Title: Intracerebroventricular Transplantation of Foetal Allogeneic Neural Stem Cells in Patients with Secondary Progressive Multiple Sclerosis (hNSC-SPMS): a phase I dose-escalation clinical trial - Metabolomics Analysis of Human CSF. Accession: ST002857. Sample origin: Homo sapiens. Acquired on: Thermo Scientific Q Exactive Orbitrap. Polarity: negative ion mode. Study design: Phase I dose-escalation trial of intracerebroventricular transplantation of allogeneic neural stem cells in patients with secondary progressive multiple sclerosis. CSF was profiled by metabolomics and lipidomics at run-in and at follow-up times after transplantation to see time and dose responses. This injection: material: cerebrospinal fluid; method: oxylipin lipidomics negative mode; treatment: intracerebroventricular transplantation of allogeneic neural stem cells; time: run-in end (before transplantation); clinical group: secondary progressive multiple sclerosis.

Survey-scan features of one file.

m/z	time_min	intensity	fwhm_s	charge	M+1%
615.1103	5.10	3.1e4	3	-	-
389.0586	5.10	2.8e4	3	-	-
700.9832	5.10	2.5e4	2	-	-
453.0366	5.10	2.7e5	3	1	24
509.0112	5.10	2.7e5	3	-	-
539.0935	5.10	2.2e5	3	1	49
232.9244	5.10	2.0e5	3	-	-
671.1003	5.10	1.9e5	2	1	64
350.9699	5.10	1.6e5	3	1	19
418.9591	5.10	1.2e5	3	1	37
507.0021	5.10	1.2e5	3	1	41
305.9636	5.10	9.9e4	3	-	-
240.0637	5.10	9.8e4	6	-	-
306.9610	5.10	7.8e4	2	-	-
561.0573	5.10	6.7e4	3	1	36
393.0170	5.10	6.3e4	3	1	26
641.0166	5.10	4.5e4	3	1	62
539.0126	5.10	3.6e4	3	-	-
643.0581	5.10	3.4e4	2	-	-
233.9240	5.10	3.1e4	3	-	-
533.0052	5.10	3.1e4	2	-	-
317.0187	5.10	2.9e4	3	-	-
234.9214	5.10	2.4e4	2	-	-
645.0662	5.11	1.9e5	3	1	48
635.0375	5.11	1.8e5	4	1	60
510.0112	5.11	1.5e5	3	-	-
465.0561	5.11	1.3e5	3	1	31
667.0485	5.11	1.2e5	3	1	56
511.0074	5.11	9.2e4	3	1	28
643.1416	5.11	7.5e4	4	1	40
581.0484	5.11	5.4e4	3	1	55
576.9981	5.11	3.7e4	2	-	-
316.0572	5.11	3.7e4	3	-	-
689.0927	5.11	3.5e4	3	1	49
342.9599	5.11	3.1e4	2	-	-
525.0418	5.11	2.9e4	7	-	-
713.0537	5.11	2.7e4	3	-	-
590.0711	5.11	2.4e4	2	-	-
358.9933	5.11	2.4e4	9	-	-
317.0546	5.11	2.3e4	4	-	-
320.9773	5.11	2.2e4	3	-	-
275.9713	5.11	2.2e4	2	-	-
671.2681	5.12	3.0e5	3	1	41
655.4220	5.12	2.2e5	2	1	47
647.1098	5.12	1.3e5	3	1	61
623.1263	5.12	6.7e4	5	1	42
701.4274	5.12	4.4e4	2	1	64
527.0210	5.12	3.9e4	3	-	-
611.1337	5.12	3.6e4	2	-	-
589.0703	5.12	3.6e4	3	-	-
478.2940	5.12	2.7e4	4	-	-
739.3394	5.12	2.5e4	3	-	-
490.9980	5.12	2.3e4	3	-	-
315.0581	5.12	2.0e5	3	-	-
725.3233	5.12	6.4e4	2	1	33
701.1651	5.12	3.9e4	2	1	63
651.1052	5.12	2.9e4	2	-	-
698.2875	5.12	2.9e4	3	1	42
659.0276	5.13	1.3e5	4	1	58
351.2213	5.13	1.5e5	3	1	17
415.1469	5.13	3.9e4	3	-	-
257.2124	5.13	3.2e4	3	-	-
363.2214	5.14	2.2e5	3	1	25
333.1382	5.14	1.1e5	2	-	-
369.1411	5.14	9.4e4	3	1	23
216.1237	5.14	3.0e4	23	-	-
583.2566	5.15	1.4e5	3	1	42
605.2387	5.15	2.5e4	2	-	-
353.2159	5.16	7.7e4	5	1	24
553.0364	5.16	3.3e4	3	-	-
249.9782	5.16	3.0e4	23	-	-
613.0756	5.17	7.8e4	3	1	45
224.0323	5.17	5.2e4	3	-	-
357.0141	5.18	3.0e5	3	1	27
573.0907	5.18	4.8e4	3	-	-
431.1235	5.18	4.1e4	6	1	40
477.3700	5.18	3.3e4	3	-	-
597.0812	5.19	1.9e5	3	1	52
643.0866	5.19	7.0e4	3	1	48
299.2592	5.19	4.2e4	3	-	-
633.0577	5.19	3.6e4	3	1	52
523.0623	5.20	3.3e5	3	1	44
271.2281	5.20	1.2e5	3	1	16
559.0389	5.20	6.7e4	3	1	39
187.0969	5.20	5.5e4	6	-	-
433.0112	5.20	5.2e4	3	1	37
569.0676	5.20	3.9e4	3	1	56
451.0227	5.20	2.6e4	2	-	-
443.3016	5.20	2.3e4	5	-	-
434.3044	5.20	2.8e4	5	-	-
355.2857	5.20	2.7e4	3	-	-
389.1981	5.20	2.3e4	3	-	-
395.2473	5.21	8.6e4	3	1	15
531.3176	5.21	7.0e4	3	1	24
733.1375	5.22	1.1e5	3	1	74
723.1084	5.22	3.6e4	3	1	61
387.0612	5.23	3.0e5	2	1	27
694.4310	5.23	9.5e4	4	1	37
439.2735	5.24	4.5e4	2	-	-
483.2998	5.24	2.5e4	2	-	-
302.0223	5.24	2.2e4	2	-	-
573.0907	5.25	8.2e4	2	-	-
450.0617	5.26	9.2e4	2	-	-
519.1033	5.26	8.4e4	1	-	-
239.4420	5.28	2.2e5	3	-	-
301.0412	5.28	1.8e5	3	-	-
639.1819	5.28	1.5e5	3	-	-
127.0500	5.28	1.4e5	3	-	-
242.0386	5.28	1.2e5	3	-	-
100.9322	5.29	3.1e5	5	-	-
167.0192	5.29	2.1e5	2	-	-
221.0485	5.29	1.9e5	3	-	-
282.9945	5.29	1.8e5	3	-	-
139.0059	5.29	1.5e5	3	-	-
311.0994	5.29	1.1e5	3	-	-
507.0305	5.29	1.1e5	4	-	-
511.2339	5.29	1.0e5	18	-	-
375.0417	5.29	9.6e4	3	-	-
375.0246	5.29	7.8e4	4	-	-
505.0521	5.29	7.5e4	3	-	-
312.4972	5.29	2.8e5	3	-	-
136.0466	5.29	2.8e5	3	-	-
150.9876	5.29	1.5e5	2	-	-
598.1301	5.29	1.4e5	3	-	-
659.0272	5.29	1.2e5	3	-	-
381.0535	5.29	1.2e5	3	-	-
312.5011	5.30	3.2e5	2	-	-
599.1137	5.30	1.5e5	2	-	-
103.0387	5.30	1.5e5	13	-	-
640.1826	5.30	1.4e5	2	-	-
133.0677	5.30	1.2e5	3	-	-
164.8180	5.30	1.1e5	3	-	-
554.1103	5.30	9.8e4	2	-	-
509.0640	5.30	3.3e5	3	-	-
510.0650	5.30	1.8e5	2	-	-
643.1405	5.30	1.4e5	3	-	-
118.9610	5.30	9.2e4	3	-	-
391.0195	5.31	2.2e5	2	-	-
553.1099	5.31	1.5e5	3	-	-
117.9274	5.31	8.4e4	4	-	-
657.1590	5.31	7.6e4	3	-	-
449.3122	5.31	1.3e5	2	-	-
495.0487	5.31	1.2e5	3	-	-
106.0397	5.31	6.0e4	5	-	-
555.1060	5.31	4.6e4	2	-	-
167.0438	5.32	1.1e5	2	-	-
103.0387	5.32	8.9e4	15	-	-
419.0508	5.32	6.9e4	3	-	-
567.0889	5.32	2.3e5	5	1	54
377.0035	5.32	9.4e4	2	-	-
577.0684	5.32	8.1e4	2	-	-
171.1017	5.32	8.1e4	8	-	-
187.0968	5.32	6.1e4	2	-	-
143.0451	5.32	5.7e4	17	-	-
192.9280	5.32	3.3e4	5	-	-
138.0548	5.32	3.2e4	2	-	-
431.0327	5.33	1.9e5	8	-	-
433.0116	5.33	1.1e5	2	1	29
575.0709	5.33	1.0e5	2	-	-
248.9598	5.33	8.0e4	5	-	-
595.1012	5.33	7.6e4	3	-	-
517.0305	5.33	5.8e4	2	-	-
146.9223	5.33	5.0e4	3	-	-
597.1011	5.33	4.2e4	1	-	-
159.9779	5.33	3.7e4	4	-	-
167.0817	5.33	3.0e4	9	-	-
112.0390	5.33	2.6e4	4	-	-
649.0890	5.33	5.5e4	2	-	-
158.9775	5.33	4.5e4	10	-	-
143.0702	5.33	4.4e4	17	-	-
608.4731	5.33	3.2e4	3	-	-
733.0661	5.33	3.2e4	4	-	-
166.0864	5.33	3.1e4	16	-	-
149.0710	5.33	3.0e4	15	-	-
299.2588	5.34	6.6e4	3	-	-
451.0228	5.34	6.4e4	2	-	-
651.0869	5.34	4.6e4	2	-	-
226.0070	5.34	3.5e4	2	-	-
393.1722	5.34	3.0e4	3	-	-
127.0364	5.34	2.6e4	3	-	-
144.0655	5.34	2.2e4	16	-	-
300.0254	5.34	2.9e5	3	-	-
301.0232	5.34	1.8e5	10	-	-
432.0326	5.34	6.4e4	5	-	-
656.1601	5.34	5.8e4	10	-	-
120.0554	5.34	4.2e4	17	-	-
301.0055	5.34	4.2e4	4	-	-
131.0702	5.34	3.2e4	17	-	-
731.1773	5.34	2.4e4	3	-	-
607.4700	5.35	8.1e4	3	-	-
108.0441	5.35	3.6e4	8	-	-
360.9742	5.35	2.4e4	3	-	-
134.0348	5.35	2.3e4	15	-	-
302.0227	5.36	3.0e4	2	-	-
146.9820	5.36	4.7e4	13	-	-
557.0593	5.36	3.9e4	3	1	56
159.8928	5.37	4.0e4	3	-	-
199.1333	5.37	3.8e4	17	-	-
433.0295	5.37	3.6e4	5	-	-
157.0973	5.37	2.7e4	4	-	-
